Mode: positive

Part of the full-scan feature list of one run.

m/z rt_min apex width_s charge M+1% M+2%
444.439 7.24 8.6e3 7 1 28 -
282.635 7.24 7.1e3 4 - - -
273.663 7.24 4.5e3 5 - - -
441.784 7.24 3.9e3 2 2 59 -
733.402 7.25 5.3e3 3 1 46 -
379.284 7.25 2.4e4 3 1 21 -
401.266 7.25 1.9e4 3 1 21 -
209.120 7.25 7.9e3 3 2 26 -
274.673 7.25 7.8e3 4 2 33 -
282.638 7.25 7.8e3 3 - - -
504.400 7.26 5.8e3 3 - - -
287.236 7.26 4.5e3 3 - - -
485.112 7.26 1.5e4 3 1 35 25
445.118 7.26 3.5e3 3 1 42 -
104.106 7.27 1.4e4 5 1 7 -
166.104 7.27 3.3e3 13 - - -
341.304 7.28 1.2e4 12 - - -
564.262 7.28 6.6e3 8 - - -
301.201 7.28 5.8e3 3 1 32 -
354.290 7.28 4.4e3 7 - - -
317.177 7.28 2.3e4 3 1 20 -
548.295 7.28 1.8e4 11 1 24 -
335.151 7.28 1.3e4 4 1 22 39
261.219 7.28 8.3e3 3 - - -
234.037 7.28 5.4e3 3 - - -
450.289 7.28 4.3e3 2 - - -
354.283 7.28 4.2e3 2 - - -
243.210 7.28 3.4e3 3 - - -
142.979 7.29 7.5e3 18 - - -
406.265 7.29 4.5e3 16 - - -
123.091 7.29 4.4e3 5 - - -
609.372 7.29 4.3e3 4 1 33 -
751.412 7.30 8.4e3 3 - - -
340.392 7.30 6.3e3 3 - - -
429.781 7.31 4.9e3 3 2 41 -
514.325 7.31 9.4e3 4 - - -
460.271 7.31 4.4e3 15 - - -
538.341 7.32 4.0e3 9 - - -
367.268 7.32 3.8e3 3 2 37 -
131.002 7.32 3.6e3 4 - - -
459.770 7.32 3.3e3 4 - - -
319.196 7.32 2.2e4 2 1 17 -
423.259 7.32 1.7e4 3 1 31 -
189.131 7.32 1.6e4 4 2 36 -
366.269 7.32 1.2e4 3 2 60 -
384.382 7.32 1.2e4 3 1 27 -
551.396 7.32 1.2e4 2 2 61 -
411.204 7.32 8.9e3 3 1 29 -
265.250 7.32 7.8e3 3 - - -
507.217 7.32 6.7e3 3 - - -
207.105 7.32 5.5e3 4 2 33 -
461.217 7.32 5.4e3 4 - - -
280.095 7.32 4.0e3 6 - - -
303.660 7.32 3.9e3 4 2 45 -
190.133 7.32 3.7e3 2 - - -
175.149 7.32 3.5e3 3 - - -
524.206 7.32 3.4e3 3 - - -
161.131 7.32 3.3e3 4 - - -
319.192 7.33 2.1e4 4 1 18 -
456.225 7.33 1.5e4 4 1 24 -
246.228 7.33 1.4e4 3 - - -
206.106 7.33 1.3e4 4 2 28 -
393.231 7.33 1.3e4 4 1 23 9
539.158 7.33 7.4e3 4 - - -
383.245 7.33 6.1e3 2 2 55 -
523.185 7.33 4.9e3 4 - - -
281.247 7.33 4.4e3 3 - - -
540.168 7.33 4.2e3 3 - - -
818.432 7.33 5.1e3 3 1 55 23
360.220 7.33 4.7e3 3 - - -
427.284 7.35 1.4e4 3 - - -
603.532 7.36 4.3e3 22 - - -
326.304 7.37 6.8e3 4 1 20 -
383.201 7.37 3.9e3 4 - - -
709.491 7.37 3.7e3 3 - - -
428.335 7.38 5.9e3 22 - - -
552.409 7.38 5.0e3 3 - - -
184.985 7.38 8.9e3 29 - - -
472.360 7.38 5.9e3 14 - - -
299.256 7.38 3.5e3 3 - - -
425.214 7.39 5.4e3 23 - - -
494.315 7.39 4.7e3 2 - - -
361.234 7.39 1.6e4 19 1 23 -
143.959 7.39 6.9e3 31 - - -
261.130 7.39 6.4e3 6 - - -
133.062 7.39 4.6e3 38 - - -
557.368 7.39 3.9e3 4 - - -
311.255 7.39 3.9e3 6 - - -
217.104 7.40 8.6e3 29 - - -
337.102 7.40 5.2e3 17 - - -
516.385 7.40 3.9e3 13 - - -
186.980 7.40 3.6e3 30 - - -
305.247 7.40 3.4e3 2 - - -
751.394 7.41 5.3e3 3 - - -
496.341 7.41 7.0e3 4 - - -
229.139 7.41 5.6e3 4 - - -
450.294 7.41 4.9e3 7 - - -
493.327 7.42 2.1e4 2 - - -
514.326 7.42 1.0e4 5 - - -
554.474 7.42 4.2e3 3 1 37 -
